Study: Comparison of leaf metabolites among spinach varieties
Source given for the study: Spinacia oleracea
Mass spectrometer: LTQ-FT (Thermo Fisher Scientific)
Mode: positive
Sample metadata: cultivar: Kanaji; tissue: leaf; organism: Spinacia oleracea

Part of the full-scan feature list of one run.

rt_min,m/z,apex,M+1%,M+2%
41.34,583.433,4.7e4,46,29
41.34,760.576,8.1e3,-,-
41.37,932.630,3.9e4,51,-
41.37,291.702,2.3e4,-,-
41.37,291.710,2.3e4,57,-
41.37,609.263,2.2e4,-,-
41.37,291.712,1.9e4,-,-
41.37,583.379,1.2e4,-,-
41.37,633.414,1.1e4,-,-
41.37,304.641,9.4e3,-,-
41.37,378.029,9.3e3,-,-
41.37,745.557,6.9e3,-,-
41.39,292.209,3.2e4,-,-
41.39,338.341,2.8e4,31,-
41.39,266.232,2.7e4,-,-
41.39,291.704,2.5e4,59,-
41.42,592.501,7.5e3,-,-
41.44,811.402,1.1e4,-,-
41.44,292.203,1.0e4,-,-
41.47,142.097,1.9e4,-,-
41.56,338.341,2.7e4,-,-
41.58,188.019,7.1e3,-,-
41.58,540.599,6.7e3,-,-
41.58,760.575,6.6e3,-,-
41.67,454.292,4.5e4,-,-
41.67,142.097,1.7e4,-,-
41.67,224.185,6.8e3,-,-
41.70,540.955,6.8e3,-,-
41.72,394.336,6.6e3,-,-
41.72,376.004,5.3e3,-,-
41.75,714.481,1.2e4,-,-
41.75,188.017,7.5e3,-,-
41.78,469.353,3.8e4,48,-
41.78,609.263,2.0e4,-,-
41.81,236.184,2.8e4,-,-
41.81,266.232,2.8e4,-,-
41.81,381.035,1.3e4,-,-
41.81,1141.657,7.4e3,-,-
41.83,377.041,4.8e4,-,-
41.83,304.641,9.3e3,-,-
41.83,541.616,7.4e3,-,-
41.86,376.033,2.4e4,-,-
41.86,254.175,1.5e4,-,-
41.86,553.261,9.4e3,-,-
41.89,280.248,8.0e3,-,-
41.89,188.019,7.2e3,-,-
41.89,189.018,5.1e3,-,-
41.95,1103.702,9.2e3,-,-
41.95,608.267,6.3e3,-,-
41.95,610.211,5.1e3,-,-
42.01,377.041,3.5e4,-,-
42.01,612.208,9.8e3,-,-
42.01,755.541,9.5e3,-,-
42.01,143.118,7.1e3,-,-
42.04,469.353,4.0e4,-,-
42.07,338.342,2.6e4,-,-
42.10,610.268,7.2e3,-,-
42.10,189.018,6.6e3,-,-
42.10,376.016,3.6e3,-,-
42.13,408.746,1.6e4,-,-
42.13,540.934,7.7e3,-,-
42.16,142.097,1.8e4,-,-
42.16,1125.684,9.0e3,-,-
42.19,780.563,9.6e3,-,-
42.19,188.019,7.0e3,-,-
42.19,714.533,4.6e3,-,-
42.22,377.041,4.1e4,-,-
42.22,1103.704,8.9e3,-,-
42.22,389.765,7.1e3,-,-
42.22,551.854,5.9e3,-,-
42.25,541.281,2.1e4,-,-
42.28,389.270,2.8e4,59,-
42.28,758.541,3.9e3,-,-
42.31,810.433,1.1e4,-,-
42.34,236.184,3.8e4,-,-
42.34,249.206,1.7e4,-,-
42.34,253.086,7.4e3,-,-
42.36,142.097,1.5e4,-,-
42.36,389.765,9.0e3,-,-
42.36,224.186,7.4e3,-,-
42.39,745.557,8.8e3,-,-
42.39,280.248,7.2e3,-,-
42.45,409.247,8.1e3,-,-
42.48,811.380,4.8e3,-,-
42.51,142.097,2.0e4,-,-
42.51,673.323,1.0e4,-,-
42.51,839.498,9.7e3,-,-
42.54,389.772,1.8e4,-,-
42.54,714.522,9.1e3,-,-
42.56,259.510,5.5e3,-,-
42.59,394.332,8.8e3,-,-
42.59,781.519,4.4e3,-,-
42.62,142.097,2.0e4,-,-
42.65,551.351,8.1e3,-,-
42.67,877.038,1.9e4,128,-
42.67,1495.707,1.5e4,-,-
42.67,394.346,1.4e4,-,-
42.67,477.310,1.1e4,-,-
42.67,431.749,6.6e3,-,-
42.67,378.046,4.8e3,-,-
